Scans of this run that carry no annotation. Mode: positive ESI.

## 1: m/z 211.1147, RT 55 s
168.0764 / 100; 196.0664 / 33; 169.0697 / 28; 91.0549 / 13; 138.1268 / 11; 93.0485 / 10; 198.0911 / 10; 110.0778 / 10; 142.0572 / 9; 152.0815 / 9;
143.0542 / 8; 114.0964 / 8; 183.0991 / 7; 181.0735 / 6; 166.0687 / 5

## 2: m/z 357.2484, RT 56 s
244.1325 / 100; 147.0793 / 56; 130.0522 / 15; 196.1043 / 10; 229.1291 / 10; 183.1531 / 9; 185.1661 / 9; 105.0379 / 9; 167.0945 / 8; 86.0984 / 8;
188.0744 / 8; 227.1046 / 7; 245.1254 / 7; 272.1078 / 7; 84.0499 / 7; 239.8269 / 7; 236.1003 / 7; 222.1218 / 6; 250.0516 / 6; 290.1568 / 6;
137.1097 / 6; 202.1304 / 6

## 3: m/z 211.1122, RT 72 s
168.0724 / 100; 196.0666 / 63; 197.0730 / 49; 110.0753 / 47; 183.0946 / 43; 141.0636 / 24; 198.0818 / 23; 156.0847 / 18; 169.0726 / 16

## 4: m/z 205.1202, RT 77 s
143.0751 / 100; 146.0609 / 58; 118.0706 / 56; 142.0701 / 32; 170.0617 / 29; 144.0827 / 24; 115.0553 / 24; 132.0846 / 19; 117.0611 / 16; 147.0689 / 16;
188.0748 / 13; 133.0682 / 10; 101.9257 / 10; 159.1127 / 9; 119.0717 / 9; 131.0757 / 8; 110.0745 / 8; 145.0701 / 8; 171.0738 / 7; 95.0572 / 6;
160.0756 / 6; 130.0673 / 5

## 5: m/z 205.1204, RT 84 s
143.0764 / 100; 118.0690 / 78; 146.0623 / 73; 144.0834 / 64; 115.0587 / 39; 142.0705 / 35; 170.0661 / 24; 117.0616 / 23; 130.0740 / 21; 91.0583 / 20;
132.0856 / 17; 160.0812 / 16; 131.0721 / 14; 147.0635 / 13; 145.0860 / 12; 119.0714 / 11; 188.0793 / 10; 159.0973 / 10; 123.8976 / 9; 133.0645 / 7;
140.0732 / 7; 161.0767 / 6

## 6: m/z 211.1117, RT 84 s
168.0759 / 100; 183.0941 / 54; 196.0652 / 44; 181.0771 / 17; 116.0446 / 14; 154.0523 / 14; 170.0734 / 13; 140.0581 / 12; 198.0813 / 12; 163.0323 / 11;
180.0664 / 11; 197.0689 / 10; 182.0865 / 9; 118.0374 / 9; 169.0773 / 6

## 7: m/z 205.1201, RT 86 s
118.0703 / 100; 146.0631 / 78; 143.0790 / 76; 144.0821 / 46; 115.0609 / 38; 142.0701 / 35; 170.0654 / 32; 147.0664 / 23; 159.0968 / 23; 130.0695 / 20;
117.0672 / 14; 116.0661 / 12; 188.0719 / 11; 91.0548 / 10; 119.0713 / 9; 134.0592 / 8; 145.1046 / 7; 189.0984 / 7; 132.0850 / 7; 160.0756 / 6;
131.0724 / 5; 141.0560 / 4

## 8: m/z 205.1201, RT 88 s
118.0698 / 100; 146.0623 / 80; 143.0773 / 55; 144.0865 / 42; 115.0600 / 33; 132.0856 / 32; 142.0704 / 32; 91.0569 / 21; 170.0607 / 17; 147.0687 / 17;
159.0974 / 15; 117.0597 / 14; 188.0704 / 13; 119.0748 / 11; 145.0888 / 9; 110.0744 / 9; 189.0806 / 9; 116.0653 / 7; 171.0725 / 6; 184.9663 / 6;
130.0754 / 6; 140.0583 / 6

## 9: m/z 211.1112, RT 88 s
168.0727 / 100; 169.0692 / 90; 196.0682 / 49; 183.1002 / 44; 197.0764 / 16; 184.1004 / 15; 179.0755 / 13; 187.1486 / 11; 117.0769 / 9; 187.0004 / 8

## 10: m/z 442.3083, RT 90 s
230.1165 / 100; 213.0927 / 22; 244.1290 / 21; 233.0699 / 16; 86.0982 / 13; 231.1140 / 9; 227.0977 / 7; 147.0838 / 7; 229.1097 / 7; 329.1820 / 6;
244.0592 / 6; 245.1416 / 6; 211.1506 / 5; 116.0718 / 5; 133.0685 / 5; 130.0595 / 5; 347.1969 / 5; 152.0727 / 4; 140.0956 / 4; 212.1558 / 4;
185.1698 / 4; 425.1598 / 4

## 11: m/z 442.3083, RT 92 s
230.1184 / 100; 185.1685 / 36; 233.0680 / 32; 213.0916 / 27; 70.0699 / 21; 86.1023 / 16; 147.0841 / 11; 244.1476 / 10; 159.1009 / 10; 182.0735 / 10;
229.1487 / 10; 231.1116 / 9; 228.0789 / 9; 169.1354 / 8; 173.1462 / 8; 386.0441 / 8; 111.0595 / 7; 133.0645 / 7; 234.0660 / 7; 322.1313 / 7;
116.0721 / 6; 361.2813 / 6

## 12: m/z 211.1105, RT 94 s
168.0717 / 100; 196.0681 / 50; 183.0949 / 34; 169.0746 / 15; 182.0858 / 10; 197.0688 / 6; 118.0583 / 4; 184.1523 / 4; 91.0486 / 4; 193.0794 / 4;
156.9776 / 4; 166.0659 / 4; 170.0652 / 3; 181.0944 / 3; 140.0508 / 3; 155.0748 / 3

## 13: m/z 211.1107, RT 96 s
168.0723 / 100; 196.0676 / 53; 183.0936 / 41; 184.0962 / 12; 169.0739 / 12; 182.0845 / 11; 197.0652 / 7; 192.0725 / 7; 181.0761 / 6; 191.7811 / 6;
167.0778 / 4; 182.9693 / 4; 98.0634 / 4; 121.0832 / 4; 153.0731 / 3; 134.0665 / 3; 166.0742 / 3; 141.0600 / 3

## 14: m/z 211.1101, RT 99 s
168.0734 / 100; 196.0678 / 50; 183.0938 / 31; 169.0735 / 15; 197.0760 / 13; 184.0993 / 7; 140.0500 / 5; 70.0700 / 4; 86.1003 / 3; 119.0647 / 3;
156.0686 / 3; 93.0482 / 3; 100.0808 / 3; 179.0418 / 3; 192.0725 / 3; 166.0660 / 3; 167.0686 / 3; 182.0932 / 3; 154.0763 / 2; 195.1145 / 2;
142.0569 / 2; 141.0559 / 2

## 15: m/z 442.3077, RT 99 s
230.1194 / 100; 233.0735 / 39; 244.1351 / 38; 169.1357 / 9; 213.1243 / 8; 173.1328 / 8; 197.1319 / 8; 201.1255 / 7; 231.1125 / 6; 252.0307 / 6;
185.0965 / 6; 185.1672 / 5; 133.0612 / 5; 87.0551 / 5; 280.1679 / 5; 87.1027 / 4; 86.0985 / 4; 234.0770 / 4; 330.2014 / 4; 215.1472 / 4;
72.0850 / 4; 319.1073 / 4

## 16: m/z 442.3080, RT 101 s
244.1327 / 100; 230.1179 / 63; 227.1091 / 25; 213.0904 / 25; 147.0813 / 25; 173.1296 / 21; 231.1197 / 19; 233.0774 / 16; 70.0685 / 16; 86.1001 / 12;
169.1356 / 9; 185.1696 / 9; 201.1296 / 8; 213.1623 / 8; 229.1104 / 6; 197.1318 / 5; 318.0832 / 5; 130.0599 / 5; 208.1462 / 5; 237.1196 / 5;
199.1146 / 4; 258.1490 / 4

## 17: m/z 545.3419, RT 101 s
215.1452 / 100; 230.1150 / 40; 252.0931 / 19; 195.0788 / 17; 316.1838 / 17; 203.1064 / 15; 298.1771 / 14; 199.1146 / 13; 354.1063 / 13; 306.1135 / 11;
202.1210 / 9; 223.1676 / 9; 309.1880 / 9; 350.1736 / 9; 192.0813 / 9; 207.1542 / 9; 216.1487 / 8; 270.0923 / 8; 119.0821 / 7; 243.1149 / 7;
299.1279 / 7; 444.6815 / 7

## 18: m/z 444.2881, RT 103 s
244.1336 / 100; 147.0789 / 64; 173.1321 / 59; 230.1164 / 21; 86.0991 / 19; 245.1355 / 17; 169.1281 / 15; 211.1456 / 13; 227.1013 / 13; 213.1002 / 12;
129.1094 / 11; 246.1357 / 9; 201.1344 / 8; 212.1007 / 8; 130.0563 / 8; 133.0647 / 8; 332.1501 / 7; 185.0097 / 7; 198.1265 / 7; 337.1524 / 7;
153.0731 / 7; 181.1031 / 7

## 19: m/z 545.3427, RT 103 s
215.1434 / 100; 230.1146 / 69; 316.1875 / 39; 331.1612 / 33; 195.0780 / 33; 119.0859 / 29; 213.0930 / 18; 231.1245 / 10; 323.1278 / 9; 202.1210 / 9;
167.0860 / 9; 159.0770 / 8; 316.8694 / 8; 199.1038 / 8; 332.1385 / 8; 287.1328 / 7; 330.8503 / 7; 84.0514 / 6; 187.1086 / 6; 298.1815 / 6;
283.1034 / 6; 351.0688 / 6

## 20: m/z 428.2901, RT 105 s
244.1305 / 100; 147.0794 / 29; 227.1088 / 19; 245.1430 / 17; 183.1553 / 14; 217.1211 / 14; 157.1399 / 13; 197.1271 / 13; 86.1051 / 12; 272.0967 / 10;
315.1794 / 10; 314.1767 / 10; 110.0744 / 8; 156.0844 / 7; 173.0541 / 7; 266.1573 / 7; 344.1758 / 7; 348.0535 / 7; 130.0507 / 7; 233.0636 / 7;
266.0742 / 7; 230.1051 / 6

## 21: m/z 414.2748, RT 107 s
244.1331 / 100; 147.0813 / 30; 213.1260 / 20; 227.1056 / 20; 245.1360 / 13; 70.0707 / 10; 228.1112 / 9; 130.0545 / 8; 143.1207 / 8; 116.0740 / 6;
181.1030 / 5; 214.1323 / 4; 111.0797 / 4; 131.0430 / 3; 240.1720 / 3; 199.1145 / 3; 229.1617 / 3; 117.0631 / 3; 246.1350 / 3; 84.0439 / 3;
198.1231 / 3; 284.1399 / 3

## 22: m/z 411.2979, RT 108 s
244.1334 / 100; 213.1274 / 36; 147.0803 / 21; 227.1046 / 13; 245.1365 / 10; 70.0700 / 8; 130.0549 / 8; 214.1392 / 8; 86.0975 / 6; 304.1537 / 6;
182.0822 / 6; 177.1108 / 6; 72.0849 / 5; 262.0656 / 5; 175.1273 / 5; 84.0485 / 5; 299.1922 / 5; 98.0633 / 4; 228.0983 / 4; 342.1801 / 4;
393.3297 / 4; 129.0731 / 4

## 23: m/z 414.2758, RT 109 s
244.1338 / 100; 213.1263 / 53; 147.0794 / 43; 130.0540 / 22; 245.1345 / 15; 143.1210 / 14; 214.1318 / 11; 199.1505 / 10; 171.1547 / 9; 86.0997 / 9;
227.1119 / 8; 70.0722 / 7; 287.8481 / 4; 301.0823 / 4; 148.0888 / 4; 166.0987 / 4; 193.1428 / 4; 229.1586 / 4; 138.1338 / 3; 246.1256 / 3;
101.0715 / 3; 84.0427 / 3

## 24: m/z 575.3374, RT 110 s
428.2178 / 100; 217.1376 / 69; 331.1675 / 44; 245.1334 / 38; 226.1232 / 35; 429.2169 / 24; 314.1357 / 23; 332.1687 / 20; 315.1359 / 19; 187.1137 / 17;
244.1354 / 16; 342.1875 / 14; 218.1431 / 13; 70.0700 / 12; 234.1103 / 11; 259.1125 / 11; 363.1862 / 10; 144.0619 / 10; 251.1409 / 10; 120.0822 / 10;
295.1832 / 10; 341.1787 / 9

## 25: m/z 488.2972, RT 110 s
244.1325 / 100; 229.1607 / 76; 217.1339 / 51; 182.0483 / 44; 341.1839 / 43; 245.1343 / 38; 147.0790 / 27; 154.0604 / 21; 98.0640 / 17; 120.0792 / 16;
70.0647 / 15; 209.0944 / 14; 259.0920 / 14; 155.0827 / 13; 197.1318 / 12; 263.0685 / 12; 184.0745 / 11; 106.0527 / 11; 137.0870 / 10; 164.0432 / 10;
199.0737 / 10; 282.1878 / 10

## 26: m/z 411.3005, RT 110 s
213.1274 / 100; 214.1317 / 39; 70.0694 / 20; 147.0813 / 18; 244.1383 / 14; 171.1498 / 14; 227.1115 / 13; 190.0723 / 9; 199.1131 / 9; 266.1054 / 9;
203.1050 / 8; 195.0877 / 8; 116.0790 / 7; 211.1456 / 7; 278.1867 / 7; 115.0923 / 7; 359.2249 / 7; 86.1031 / 6; 249.1548 / 6; 142.0720 / 6;
254.1398 / 6; 312.2065 / 6

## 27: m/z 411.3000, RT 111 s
213.1267 / 100; 214.1307 / 17; 70.0700 / 13; 116.0773 / 8; 171.1490 / 5; 370.6587 / 4; 72.0850 / 4; 110.0611 / 4; 351.2240 / 4; 337.1524 / 4;
264.1542 / 3; 199.1513 / 3; 244.1320 / 3; 211.0530 / 3; 116.0310 / 3; 153.1073 / 3; 197.1318 / 3; 169.1356 / 3; 285.1078 / 3; 296.1292 / 3;
297.1468 / 3; 235.1019 / 3

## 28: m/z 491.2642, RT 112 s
229.1582 / 100; 182.0473 / 56; 244.1312 / 53; 217.1399 / 34; 341.1878 / 30; 171.0802 / 28; 120.0878 / 27; 70.0700 / 20; 245.1308 / 20; 246.0586 / 19;
197.1407 / 17; 230.1686 / 17; 218.1410 / 16; 246.1343 / 16; 199.0707 / 14; 183.1571 / 13; 164.0351 / 13; 372.1819 / 12; 356.1028 / 10; 147.0765 / 9;
221.0703 / 9; 247.0465 / 9

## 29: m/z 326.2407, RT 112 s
213.1286 / 100; 116.0763 / 28; 229.1596 / 27; 70.0660 / 20; 86.1003 / 20; 215.1378 / 19; 136.0814 / 14; 214.1323 / 13; 195.0343 / 10; 257.0441 / 9;
169.1052 / 9; 175.0963 / 9; 185.1744 / 9; 167.0437 / 8; 227.1079 / 8; 99.0695 / 8; 221.1440 / 8; 253.1327 / 8; 126.0425 / 8; 222.1309 / 8;
272.1073 / 7; 305.1663 / 7

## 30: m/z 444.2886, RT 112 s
244.1346 / 100; 147.0816 / 29; 173.1346 / 17; 227.1061 / 17; 245.1348 / 16; 231.1096 / 9; 70.0700 / 9; 213.1290 / 9; 130.0526 / 7; 86.1062 / 6;
129.1062 / 6; 228.1177 / 5; 84.0486 / 5; 138.0814 / 5; 172.1163 / 5; 296.1258 / 5; 215.1471 / 5; 216.1487 / 5; 127.0607 / 4; 234.1353 / 4;
367.1939 / 4; 310.1752 / 4

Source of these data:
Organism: Pseudomonas aeruginosa
Mass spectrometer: microTOF LC
Sample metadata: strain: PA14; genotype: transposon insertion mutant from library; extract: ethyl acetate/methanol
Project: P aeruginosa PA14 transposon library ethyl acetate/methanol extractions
